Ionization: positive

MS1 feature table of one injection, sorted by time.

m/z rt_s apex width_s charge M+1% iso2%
111.983 146 1.2e1 4 - - -
100.511 146 7.1e0 11 - - -
187.059 147 1.9e1 4 - - -
139.025 148 8.1e0 7 - - -
128.952 148 3.2e1 9 - - -
118.087 148 8.1e0 4 - - -
186.962 149 2.6e1 17 - - -
219.970 151 4.6e1 2 - - -
116.070 151 9.1e0 3 - - -
131.050 153 5.4e1 4 - - -
149.061 153 4.0e1 4 - - -
117.937 153 1.1e1 16 - - -
114.974 153 1.1e1 7 - - -
103.055 153 2.6e1 4 - - -
338.102 153 2.4e1 3 - - -
434.157 153 2.2e1 3 - - -
137.061 155 2.4e1 3 - - -
155.001 155 1.7e1 5 - - -
184.979 155 8.1e0 2 - - -
102.093 156 2.3e1 4 - - -
145.934 156 1.4e1 7 - - -
384.121 158 3.9e1 2 - - -
159.964 158 8.1e0 7 - - -
215.139 158 7.1e0 4 - - -
371.010 159 2.3e1 2 - - -
102.091 159 1.8e1 2 - - -
217.111 160 1.3e1 3 - - -
110.016 160 1.1e1 3 - - -
186.960 162 2.6e1 3 - - -
143.967 162 1.1e1 6 - - -
185.990 162 1.0e1 3 - - -
404.153 163 4.4e1 3 - - -
100.509 163 8.1e0 9 - - -
142.968 164 8.1e0 4 - - -
128.952 164 3.2e1 7 - - -
112.965 164 1.2e1 4 - - -
111.986 165 1.0e1 4 - - -
145.932 166 1.5e1 11 - - -
308.099 166 3.7e1 3 - - -
110.018 166 1.3e1 4 - - -
114.980 166 8.1e0 4 - - -
308.093 167 3.3e1 3 - - -
260.169 167 1.9e1 3 - - -
130.968 168 4.9e1 42 - - -
111.021 169 2.3e1 26 - - -
114.973 170 9.5e0 6 - - -
233.154 171 3.8e1 2 - - -
132.105 171 2.1e1 3 - - -
259.048 171 3.1e1 4 - - -
158.008 172 1.7e1 5 - - -
155.000 174 1.9e1 6 - - -
328.194 176 1.1e1 3 - - -
186.952 176 2.2e1 5 - - -
110.018 178 8.1e0 8 - - -
114.966 179 1.1e1 5 - - -
100.510 180 9.1e0 5 - - -
320.186 180 1.0e1 4 - - -
115.967 181 1.5e1 4 - - -
128.955 181 4.1e1 25 - - -
139.024 181 8.1e0 4 - - -
114.975 182 1.1e1 5 - - -
298.099 182 5.4e1 3 - - -
112.959 182 1.4e1 4 - - -
112.016 182 1.1e1 6 - - -
111.020 183 2.2e1 5 - - -
145.933 183 1.3e1 6 - - -
111.985 184 1.1e1 3 - - -
126.957 184 7.1e0 2 - - -
231.175 185 3.7e1 3 - - -
100.510 185 9.1e0 3 - - -
758.176 186 9.1e0 4 - - -
145.929 187 1.1e1 6 - - -
115.966 188 1.2e1 4 - - -
229.155 189 3.7e1 4 - - -
128.953 189 4.7e1 8 - - -
112.018 189 1.1e1 6 - - -
100.506 189 9.1e0 4 - - -
111.023 190 2.5e1 7 - - -
102.019 190 7.1e0 6 - - -
146.063 192 3.7e1 3 - - -
154.999 192 1.8e1 5 - - -
159.088 192 1.3e1 5 - - -
169.990 192 7.1e0 5 - - -
174.097 192 1.4e1 4 - - -
130.070 193 2.1e1 4 - - -
115.963 193 1.2e1 5 - - -
140.052 193 1.2e1 4 - - -
165.055 193 7.1e0 4 - - -
113.064 194 1.3e1 4 - - -
114.972 195 1.6e1 16 - - -
145.937 195 1.2e1 7 - - -
102.094 196 2.3e1 7 - - -
128.954 197 4.5e1 27 - - -
159.970 197 1.3e1 7 - - -
130.063 197 1.0e1 3 - - -
186.959 198 3.2e1 30 - - -
111.985 198 1.2e1 8 - - -
374.233 198 1.6e1 3 - - -
158.005 198 1.1e1 3 - - -
112.962 198 9.1e0 5 - - -
